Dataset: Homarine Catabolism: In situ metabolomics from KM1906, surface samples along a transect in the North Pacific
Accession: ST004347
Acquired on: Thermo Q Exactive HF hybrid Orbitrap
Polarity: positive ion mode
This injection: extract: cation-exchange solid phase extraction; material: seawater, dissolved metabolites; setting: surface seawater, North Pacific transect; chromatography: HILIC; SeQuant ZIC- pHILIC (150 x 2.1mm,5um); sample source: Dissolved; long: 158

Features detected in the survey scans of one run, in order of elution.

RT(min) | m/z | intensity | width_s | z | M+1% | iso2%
12.80 | 299.943 | 1.7e4 | 42 | - | - | -
12.80 | 301.885 | 1.6e4 | 30 | - | - | -
12.81 | 202.922 | 8.7e4 | 79 | - | - | -
12.81 | 141.113 | 4.4e4 | 154 | - | - | -
12.81 | 151.097 | 1.7e4 | 67 | - | - | -
12.81 | 294.877 | 1.5e4 | 32 | - | - | -
12.83 | 358.877 | 2.4e4 | 41 | - | - | -
12.83 | 314.147 | 2.2e4 | 31 | - | - | -
12.83 | 333.056 | 2.1e4 | 18 | - | - | -
12.83 | 212.033 | 1.6e4 | 23 | - | - | -
12.85 | 234.918 | 8.8e4 | 69 | - | - | -
12.85 | 240.918 | 6.6e4 | 65 | - | - | -
12.85 | 280.900 | 2.8e4 | 51 | - | - | -
12.85 | 353.906 | 2.8e4 | 36 | - | - | -
12.85 | 77.039 | 2.5e4 | 15 | - | - | -
12.85 | 381.880 | 2.0e4 | 33 | - | - | -
12.85 | 124.040 | 1.9e4 | 56 | - | - | -
12.85 | 447.347 | 1.6e4 | 7 | - | - | -
12.85 | 553.871 | 1.5e4 | 15 | - | - | -
12.86 | 416.847 | 2.9e4 | 42 | - | - | -
12.86 | 316.955 | 2.1e4 | 71 | - | - | -
12.86 | 436.343 | 1.7e4 | 13 | - | - | -
12.88 | 300.885 | 8.2e4 | 68 | - | - | -
12.88 | 106.972 | 2.3e4 | 69 | - | - | -
12.88 | 186.944 | 2.2e4 | 92 | - | - | -
12.88 | 208.934 | 1.9e4 | 16 | - | - | -
12.88 | 219.936 | 1.5e4 | 16 | - | - | -
12.89 | 476.891 | 2.2e4 | 94 | - | - | -
12.89 | 278.995 | 2.1e4 | 50 | - | - | -
12.89 | 340.348 | 1.6e4 | 31 | - | - | -
12.89 | 216.159 | 1.5e4 | 26 | - | - | -
12.89 | 159.022 | 1.4e4 | 13 | - | - | -
12.91 | 274.910 | 2.3e4 | 62 | - | - | -
12.91 | 329.280 | 2.0e4 | 20 | - | - | -
12.91 | 484.870 | 1.5e4 | 26 | - | - | -
12.92 | 478.866 | 8.3e4 | 71 | - | - | -
12.92 | 352.909 | 2.5e4 | 56 | - | - | -
12.92 | 381.298 | 1.6e4 | 7 | - | - | -
12.92 | 72.045 | 1.5e4 | 28 | - | - | -
12.94 | 122.007 | 3.3e4 | 97 | - | - | -
12.94 | 202.933 | 1.7e4 | 65 | - | - | -
12.94 | 183.161 | 1.6e4 | 21 | - | - | -
12.95 | 284.295 | 1.5e4 | 27 | - | - | -
12.97 | 274.960 | 2.4e4 | 16 | - | - | -
12.97 | 452.881 | 2.0e4 | 69 | - | - | -
12.97 | 353.936 | 1.5e4 | 27 | - | - | -
12.97 | 89.060 | 1.5e4 | 33 | - | - | -
12.99 | 268.893 | 3.0e4 | 78 | - | - | -
12.99 | 315.987 | 2.7e4 | 16 | - | - | -
12.99 | 121.076 | 1.7e4 | 19 | - | - | -
13.00 | 322.867 | 1.8e4 | 41 | - | - | -
13.02 | 318.896 | 1.7e4 | 13 | - | - | -
13.02 | 136.112 | 1.5e4 | 81 | - | - | -
13.03 | 356.279 | 1.7e4 | 50 | - | - | -
13.03 | 296.942 | 1.6e4 | 21 | - | - | -
13.03 | 156.102 | 1.6e4 | 8 | - | - | -
13.05 | 315.921 | 4.9e4 | 42 | - | - | -
13.05 | 275.928 | 3.9e4 | 48 | - | - | -
13.05 | 279.903 | 3.0e4 | 40 | - | - | -
13.05 | 477.869 | 1.9e4 | 68 | - | - | -
13.05 | 596.879 | 1.6e4 | 16 | - | - | -
13.06 | 422.870 | 4.5e4 | 87 | - | - | -
13.06 | 457.880 | 2.5e4 | 70 | - | - | -
13.06 | 600.850 | 2.1e4 | 12 | - | - | -
13.06 | 502.881 | 2.0e4 | 78 | - | - | -
13.06 | 153.127 | 1.5e4 | 112 | - | - | -
13.08 | 313.983 | 2.0e4 | 29 | - | - | -
13.08 | 202.180 | 1.6e4 | 57 | - | - | -
13.09 | 60.058 | 5.5e4 | 53 | - | - | -
13.09 | 77.039 | 2.9e4 | 14 | - | - | -
13.09 | 574.853 | 1.7e4 | 46 | - | - | -
13.09 | 181.011 | 1.7e4 | 8 | - | - | -
13.09 | 117.066 | 1.5e4 | 13 | - | - | -
13.11 | 397.916 | 4.1e4 | 86 | - | - | -
13.13 | 382.877 | 6.8e4 | 73 | - | - | -
13.13 | 395.920 | 4.4e4 | 95 | - | - | -
13.13 | 416.862 | 1.6e4 | 57 | - | - | -
13.17 | 96.958 | 5.4e4 | 101 | - | - | -
13.17 | 402.885 | 3.9e4 | 57 | - | - | -
13.17 | 398.913 | 2.7e4 | 60 | - | - | -
13.17 | 482.837 | 2.2e4 | 66 | - | - | -
13.17 | 89.060 | 1.8e4 | 5 | - | - | -
13.17 | 404.859 | 1.7e4 | 64 | - | - | -
13.17 | 553.871 | 1.7e4 | 8 | - | - | -
13.17 | 620.781 | 1.5e4 | 35 | - | - | -
13.19 | 78.956 | 3.7e4 | 94 | - | - | -
13.19 | 304.900 | 3.1e4 | 88 | - | - | -
13.19 | 473.898 | 2.5e4 | 73 | - | - | -
13.19 | 383.877 | 1.7e4 | 50 | - | - | -
13.19 | 323.910 | 1.7e4 | 36 | - | - | -
13.20 | 479.864 | 2.9e4 | 48 | - | - | -
13.20 | 274.894 | 2.5e4 | 70 | - | - | -
13.20 | 120.972 | 2.5e4 | 95 | - | - | -
13.22 | 321.914 | 2.3e4 | 91 | - | - | -
13.24 | 162.929 | 8.7e4 | 95 | - | - | -
13.24 | 399.891 | 5.9e4 | 93 | - | - | -
13.24 | 469.939 | 5.1e4 | 94 | - | - | -
13.24 | 139.075 | 1.6e4 | 45 | - | - | -
13.25 | 203.956 | 5.9e4 | 75 | - | - | -
13.25 | 333.056 | 2.6e4 | 34 | - | - | -
13.25 | 582.839 | 2.3e4 | 86 | - | - | -
13.25 | 142.996 | 2.0e4 | 97 | - | - | -
13.25 | 547.916 | 2.0e4 | 39 | - | - | -
13.25 | 130.065 | 1.9e4 | 24 | - | - | -
13.25 | 98.061 | 1.9e4 | 48 | - | - | -
13.25 | 109.065 | 1.7e4 | 69 | - | - | -
13.25 | 150.128 | 1.7e4 | 6 | - | - | -
13.25 | 120.081 | 1.6e4 | 17 | - | - | -
13.27 | 97.040 | 7.2e4 | 17 | - | - | -
13.27 | 96.056 | 7.1e4 | 11 | - | - | -
13.27 | 85.051 | 5.7e4 | 11 | - | - | -
13.27 | 127.073 | 5.5e4 | 13 | - | - | -
13.27 | 69.045 | 5.2e4 | 9 | - | - | -
13.27 | 120.056 | 5.1e4 | 15 | - | - | -
13.27 | 123.056 | 3.8e4 | 15 | - | - | -
13.27 | 159.022 | 3.5e4 | 15 | - | - | -
13.27 | 107.061 | 3.1e4 | 9 | - | - | -
13.27 | 97.051 | 2.6e4 | 10 | - | - | -
13.27 | 106.066 | 2.6e4 | 22 | - | - | -
13.27 | 144.081 | 2.4e4 | 44 | - | - | -
13.27 | 99.067 | 2.3e4 | 91 | - | - | -
13.27 | 73.040 | 2.2e4 | 17 | - | - | -
13.27 | 124.051 | 1.9e4 | 34 | - | - | -
13.27 | 105.070 | 1.9e4 | 24 | - | - | -
13.27 | 125.082 | 1.8e4 | 158 | - | - | -
13.27 | 135.067 | 1.7e4 | 37 | - | - | -
13.27 | 344.892 | 1.7e4 | 73 | - | - | -
13.27 | 166.065 | 1.6e4 | 29 | - | - | -
13.27 | 193.095 | 1.5e4 | 44 | - | - | -
13.28 | 460.855 | 1.7e4 | 88 | - | - | -
13.28 | 84.045 | 1.7e4 | 9 | - | - | -
13.28 | 423.904 | 1.5e4 | 12 | - | - | -
13.30 | 136.062 | 1.9e4 | 119 | - | - | -
13.30 | 71.050 | 1.9e4 | 147 | - | - | -
13.30 | 504.862 | 1.5e4 | 44 | - | - | -
13.31 | 368.098 | 1.8e4 | 11 | - | - | -
13.31 | 76.076 | 1.7e4 | 28 | - | - | -
13.31 | 147.080 | 1.5e4 | 7 | - | - | -
13.33 | 86.097 | 2.5e4 | 21 | - | - | -
13.34 | 547.916 | 1.8e4 | 25 | - | - | -
13.34 | 578.868 | 1.7e4 | 19 | - | - | -
13.34 | 127.087 | 1.6e4 | 52 | - | - | -
13.34 | 108.056 | 1.6e4 | 19 | - | - | -
13.34 | 100.040 | 1.5e4 | 10 | - | - | -
13.36 | 556.842 | 2.7e4 | 63 | - | - | -
13.36 | 272.143 | 2.0e4 | 52 | - | - | -
13.36 | 124.041 | 1.8e4 | 50 | - | - | -
13.36 | 227.201 | 1.5e4 | 22 | - | - | -
13.36 | 233.122 | 1.5e4 | 8 | - | - | -
13.38 | 218.009 | 2.6e4 | 22 | - | - | -
13.38 | 244.947 | 2.0e4 | 23 | - | - | -
13.38 | 260.981 | 1.7e4 | 13 | - | - | -
13.38 | 261.143 | 1.5e4 | 47 | - | - | -
13.39 | 552.871 | 3.8e4 | 63 | - | - | -
13.39 | 136.950 | 3.3e4 | 93 | - | - | -
13.39 | 440.906 | 2.3e4 | 56 | - | - | -
13.39 | 600.850 | 2.0e4 | 48 | - | - | -
13.39 | 384.403 | 1.9e4 | 138 | - | - | -
13.39 | 121.101 | 1.9e4 | 8 | - | - | -
13.39 | 334.090 | 1.8e4 | 81 | - | - | -
13.39 | 111.117 | 1.6e4 | 25 | - | - | -
13.39 | 468.942 | 1.5e4 | 6 | - | - | -
13.41 | 222.964 | 4.1e4 | 21 | - | - | -
13.41 | 136.076 | 1.8e4 | 36 | - | - | -
13.41 | 75.094 | 1.8e4 | 41 | - | - | -
13.41 | 396.395 | 1.6e4 | 31 | - | - | -
13.41 | 314.147 | 1.6e4 | 41 | - | - | -
13.42 | 303.903 | 1.6e4 | 9 | - | - | -
13.44 | 181.011 | 2.0e4 | 36 | - | - | -
13.44 | 369.135 | 1.9e4 | 42 | - | - | -
13.45 | 393.958 | 1.9e4 | 87 | - | - | -
13.45 | 210.196 | 1.8e4 | 109 | - | - | -
13.50 | 200.983 | 4.7e4 | 23 | - | - | -
13.50 | 140.107 | 1.6e4 | 36 | - | - | -
13.50 | 363.002 | 1.6e4 | 11 | - | - | -
13.52 | 322.910 | 8.4e4 | 92 | - | - | -
13.52 | 125.038 | 2.5e4 | 58 | - | - | -
13.52 | 435.951 | 1.6e4 | 21 | - | - | -
13.53 | 142.948 | 4.1e4 | 51 | - | - | -
13.53 | 141.051 | 3.6e4 | 169 | - | - | -
13.53 | 227.269 | 1.6e4 | 29 | - | - | -
13.56 | 475.894 | 3.1e4 | 93 | - | - | -
13.56 | 392.960 | 2.8e4 | 88 | - | - | -
13.56 | 169.086 | 1.6e4 | 17 | - | - | -
13.56 | 174.113 | 1.6e4 | 111 | - | - | -
13.58 | 93.045 | 2.4e4 | 58 | - | - | -
13.58 | 230.175 | 1.6e4 | 17 | - | - | -
13.59 | 596.879 | 1.5e4 | 14 | - | - | -
13.61 | 362.929 | 1.5e4 | 83 | - | - | -
13.64 | 246.099 | 1.9e4 | 52 | - | - | -
13.66 | 401.887 | 6.3e4 | 71 | - | - | -
13.66 | 220.925 | 3.9e4 | 64 | - | - | -
13.66 | 105.070 | 1.6e4 | 30 | - | - | -
13.67 | 358.201 | 1.7e4 | 37 | - | - | -
13.67 | 383.877 | 1.5e4 | 21 | - | - | -
13.71 | 224.022 | 1.5e4 | 18 | - | - | -
13.74 | 183.161 | 1.6e4 | 19 | - | - | -
13.74 | 96.053 | 1.5e4 | 100 | - | - | -
13.77 | 244.933 | 1.8e4 | 71 | - | - | -
13.77 | 157.122 | 1.6e4 | 153 | - | - | -
